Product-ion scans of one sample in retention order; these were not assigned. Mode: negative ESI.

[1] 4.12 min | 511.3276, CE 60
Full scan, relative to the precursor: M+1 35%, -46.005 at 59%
# big peaks
52.427; 70.333; 73.641; 79.412; 85.734; 87.558; 92.341; 99.147; 121.652; 124.632; 139.658; 159.938; 317.412; 382.615; 425.537; 432.949

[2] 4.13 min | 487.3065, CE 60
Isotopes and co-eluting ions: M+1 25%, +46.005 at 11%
# big peaks
61.987; 63.079; 69.922; 70.059; 78.958; 96.959; 184.020; 193.806; 193.855; 333.402

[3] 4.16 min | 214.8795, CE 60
# big peaks
61.987; 122.893
# mid-size peaks
144.008

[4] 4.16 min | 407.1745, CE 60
# big peaks
80.964

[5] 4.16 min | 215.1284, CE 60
# big peaks
61.987; 122.893
# mid-size peaks
144.008

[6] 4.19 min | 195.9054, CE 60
# big peaks
103.919
# mid-size peaks
61.987; 160.841

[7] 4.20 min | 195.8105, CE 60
# big peaks
103.919
# mid-size peaks
61.987; 160.841

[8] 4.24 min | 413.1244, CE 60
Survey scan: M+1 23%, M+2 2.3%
# big peaks
81.998; 91.084; 117.033; 157.062

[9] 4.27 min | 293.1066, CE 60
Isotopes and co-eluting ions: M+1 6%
# big peaks
96.959
# mid-size peaks
64.089; 79.956
# small peaks
65.927; 123.878

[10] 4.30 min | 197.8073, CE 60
# big peaks
160.841; 162.838
# mid-size peaks
61.987; 75.231; 92.342; 175.475
# small peaks
81.526; 102.616

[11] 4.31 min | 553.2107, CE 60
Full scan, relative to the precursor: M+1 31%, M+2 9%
# big peaks
96.959
# mid-size peaks
61.987; 72.067; 79.956; 124.917; 140.034; 209.799; 284.310

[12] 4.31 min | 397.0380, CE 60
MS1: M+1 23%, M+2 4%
# big peaks
107.049
# mid-size peaks
91.010; 105.912; 143.049; 201.934; 243.154

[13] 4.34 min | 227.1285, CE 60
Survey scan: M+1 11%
# big peaks
92.340; 92.346; 101.590; 126.904
# mid-size peaks
58.209; 61.987; 118.318

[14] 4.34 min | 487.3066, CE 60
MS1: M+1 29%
# big peaks
96.959
# mid-size peaks
61.987; 304.865; 311.203; 364.301; 421.429; 473.919

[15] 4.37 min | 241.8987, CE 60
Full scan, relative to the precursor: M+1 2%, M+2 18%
# big peaks
103.919
# mid-size peaks
61.987

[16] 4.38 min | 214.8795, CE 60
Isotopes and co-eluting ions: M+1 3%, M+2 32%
# big peaks
61.987; 122.893
# mid-size peaks
144.008

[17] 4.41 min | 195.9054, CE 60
# big peaks
103.919
# mid-size peaks
61.987; 160.841

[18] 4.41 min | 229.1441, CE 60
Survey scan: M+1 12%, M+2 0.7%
# big peaks
92.343; 211.133
# mid-size peaks
50.888; 58.791; 66.527; 67.354; 71.049; 71.155; 90.323; 98.191; 128.783

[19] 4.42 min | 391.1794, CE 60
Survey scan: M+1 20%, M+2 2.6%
# big peaks
80.964
# mid-size peaks
51.011; 78.957; 79.956; 102.872; 112.047; 115.087

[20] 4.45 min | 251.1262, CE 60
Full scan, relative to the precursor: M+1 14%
# big peaks
56.988; 71.961; 111.920; 145.871; 154.885; 155.107; 183.138

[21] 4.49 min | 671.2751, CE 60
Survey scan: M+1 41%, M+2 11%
# big peaks
80.964
# mid-size peaks
63.999; 100.036; 307.006; 322.916; 587.292; 644.256; 645.227

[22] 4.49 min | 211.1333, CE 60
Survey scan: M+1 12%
# big peaks
54.868; 55.039; 61.987; 92.340; 92.345; 107.530; 134.192

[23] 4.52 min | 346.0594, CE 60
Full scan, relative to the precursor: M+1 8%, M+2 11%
# big peaks
51.280; 61.987; 83.966; 92.341; 92.846; 139.258; 154.442; 262.098

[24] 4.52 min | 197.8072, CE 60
# big peaks
160.841; 162.838
# mid-size peaks
61.987

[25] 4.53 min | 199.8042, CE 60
# big peaks
162.838; 164.835
# mid-size peaks
53.909; 59.905; 61.987; 62.918; 133.129; 166.198

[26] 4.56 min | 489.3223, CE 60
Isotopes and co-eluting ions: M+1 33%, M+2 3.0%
# big peaks
83.049; 98.050; 118.123; 261.307; 323.266; 326.025; 345.752; 443.909

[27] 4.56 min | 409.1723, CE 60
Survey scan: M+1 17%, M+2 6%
# big peaks
80.964
# mid-size peaks
60.713; 68.326; 73.388; 92.343; 96.959; 104.522; 155.107; 168.658; 181.696

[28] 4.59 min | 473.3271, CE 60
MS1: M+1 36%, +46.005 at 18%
# big peaks
53.062; 63.889; 117.039; 147.838; 293.058; 294.970; 328.845

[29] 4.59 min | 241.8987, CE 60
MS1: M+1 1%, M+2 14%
# big peaks
103.919
# mid-size peaks
61.987

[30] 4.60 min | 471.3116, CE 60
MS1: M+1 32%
# big peaks
53.939; 61.987; 96.959; 399.960; 443.495

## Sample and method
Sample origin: Rattus norvegicus
Mass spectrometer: Thermo Q Exactive Orbitrap
Sample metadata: health: healthy control; material: feces; treatment: normal saline (control); chromatography: Reversed phase; ACQUITY UPLC HSS T3 (100 x 2.1mm, 1.8um); concentration: 0.90%; sample source: normal saline
Data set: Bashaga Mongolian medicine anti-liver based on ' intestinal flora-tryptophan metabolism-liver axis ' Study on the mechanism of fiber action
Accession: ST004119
